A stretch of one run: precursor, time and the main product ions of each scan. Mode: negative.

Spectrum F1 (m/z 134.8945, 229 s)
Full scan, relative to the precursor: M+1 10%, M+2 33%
- +++ (above 20% of base peak): 99.925	134.896
- + (below 5%): 97.932

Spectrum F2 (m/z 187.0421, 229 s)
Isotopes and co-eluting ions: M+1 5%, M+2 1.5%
- +++ (above 20% of base peak): 115.020
- ++ (5-20%): 42.999	187.041
- + (below 5%): 71.014

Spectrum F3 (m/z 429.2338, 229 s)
- +++ (above 20% of base peak): 99.923	155.948	385.207	399.229
- ++ (5-20%): 59.013	128.035	249.050

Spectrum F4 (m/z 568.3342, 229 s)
- +++ (above 20% of base peak): 152.995	481.230
- ++ (5-20%): 94.925	210.125	228.135	258.146	320.744	453.280	494.341	538.326

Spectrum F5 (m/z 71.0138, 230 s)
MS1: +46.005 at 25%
- +++ (above 20% of base peak): 41.006

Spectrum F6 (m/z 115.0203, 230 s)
- +++ (above 20% of base peak): 41.000	43.002	43.021	44.999	71.014	89.024	89.029	97.932

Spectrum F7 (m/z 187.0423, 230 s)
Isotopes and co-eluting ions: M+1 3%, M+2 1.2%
- +++ (above 20% of base peak): 115.020
- ++ (5-20%): 42.999	187.041
- + (below 5%): 71.015

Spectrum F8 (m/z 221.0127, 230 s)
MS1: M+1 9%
- +++ (above 20% of base peak): 115.018	130.980	148.989
- ++ (5-20%): 187.041
- + (below 5%): 76.971	94.982

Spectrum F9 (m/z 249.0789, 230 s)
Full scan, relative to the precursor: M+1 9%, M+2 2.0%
- +++ (above 20% of base peak): 89.025	115.020
- ++ (5-20%): 43.000	159.048	177.058
- + (below 5%): 71.014	99.029	99.925	129.038	231.066

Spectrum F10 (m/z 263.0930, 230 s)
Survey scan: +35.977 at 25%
- +++ (above 20% of base peak): 89.025	115.023	249.084
- ++ (5-20%): 85.012	99.025	129.027	144.869	146.866	159.041	208.956

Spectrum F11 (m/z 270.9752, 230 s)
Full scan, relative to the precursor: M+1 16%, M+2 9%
- +++ (above 20% of base peak): 42.000	43.000	92.926	94.921	96.922	115.025	143.043	154.937	154.953	252.964

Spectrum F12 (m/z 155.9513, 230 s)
- +++ (above 20% of base peak): 61.990	83.930	99.925

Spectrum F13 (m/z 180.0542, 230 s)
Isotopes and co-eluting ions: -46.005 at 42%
- +++ (above 20% of base peak): 43.020	89.025	90.028
- ++ (5-20%): 41.006	44.022
- + (below 5%): 41.016	42.009	44.997	45.002	180.051

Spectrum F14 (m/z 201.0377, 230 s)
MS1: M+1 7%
- +++ (above 20% of base peak): 89.022
- ++ (5-20%): 43.020
- + (below 5%): 41.003	163.840

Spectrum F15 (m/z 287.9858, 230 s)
- +++ (above 20% of base peak): 42.004	89.019	89.026	114.026	115.018	154.939	154.953	173.988	251.959	251.973

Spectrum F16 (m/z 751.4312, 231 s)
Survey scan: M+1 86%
- +++ (above 20% of base peak): 659.438	751.421
- ++ (5-20%): 254.145	255.226	483.232	692.354
- + (below 5%): 152.991	483.245	646.369	680.349

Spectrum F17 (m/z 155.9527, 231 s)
- +++ (above 20% of base peak): 59.016	61.991	83.924	99.926

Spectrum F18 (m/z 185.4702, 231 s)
- +++ (above 20% of base peak): 114.024
- ++ (5-20%): 42.003
- + (below 5%): 71.012

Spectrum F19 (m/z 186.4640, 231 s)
- +++ (above 20% of base peak): 115.020
- ++ (5-20%): 42.999	114.023
- + (below 5%): 71.014

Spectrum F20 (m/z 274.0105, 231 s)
- +++ (above 20% of base peak): 115.020
- ++ (5-20%): 61.991	114.024	155.042	187.043
- + (below 5%): 74.023	111.052	143.050

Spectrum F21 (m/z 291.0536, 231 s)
- +++ (above 20% of base peak): 127.025	199.014	201.023
- ++ (5-20%): 85.027	89.022	129.000	156.951	184.998	254.972
- + (below 5%): 59.014

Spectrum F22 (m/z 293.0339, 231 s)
- +++ (above 20% of base peak): 89.025
- ++ (5-20%): 221.011
- + (below 5%): 43.019	148.989

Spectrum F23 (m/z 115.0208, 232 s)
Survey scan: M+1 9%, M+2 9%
- +++ (above 20% of base peak): 41.004	43.000	97.925	97.936

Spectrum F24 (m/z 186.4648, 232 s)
- +++ (above 20% of base peak): 115.020
- ++ (5-20%): 42.999
- + (below 5%): 71.014	114.024

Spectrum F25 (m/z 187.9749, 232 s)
- +++ (above 20% of base peak): 43.000	115.020	116.024
- + (below 5%): 71.015	114.023

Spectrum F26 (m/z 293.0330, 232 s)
- +++ (above 20% of base peak): 89.026	221.013
- ++ (5-20%): 43.019	115.021	116.023
- + (below 5%): 148.991

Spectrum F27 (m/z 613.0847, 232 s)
- +++ (above 20% of base peak): 189.041	401.056
- ++ (5-20%): 155.045	367.042	402.058	423.033
- + (below 5%): 211.010	216.977	355.063	367.056

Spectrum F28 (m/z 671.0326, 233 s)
- +++ (above 20% of base peak): 246.990	401.056	423.030	621.316
- ++ (5-20%): 152.993	189.033	305.243	434.989	458.996	480.986

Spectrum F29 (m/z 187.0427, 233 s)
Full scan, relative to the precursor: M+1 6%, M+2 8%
- +++ (above 20% of base peak): 115.020
- ++ (5-20%): 42.999	187.041
- + (below 5%): 71.014

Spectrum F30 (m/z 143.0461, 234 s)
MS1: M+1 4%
- +++ (above 20% of base peak): 41.000	43.020	71.012	72.990	74.026	87.006	89.024

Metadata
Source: Homo sapiens
MS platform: ABI Sciex 6600 TripleTOF
Preparation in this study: Cells washed with PBS, extracted with cold methanol/acetonitrile (1:1), dried, redissolved in acetonitrile/water; HILIC (BEH Amide) with ammonium acetate/hydroxide and acetonitrile gradient; AB Sciex 6600 TripleTOF, positive and negative modes.
Genotype: circLARP2 knockout
Strain: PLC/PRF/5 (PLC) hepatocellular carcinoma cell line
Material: Cultured cells
Sample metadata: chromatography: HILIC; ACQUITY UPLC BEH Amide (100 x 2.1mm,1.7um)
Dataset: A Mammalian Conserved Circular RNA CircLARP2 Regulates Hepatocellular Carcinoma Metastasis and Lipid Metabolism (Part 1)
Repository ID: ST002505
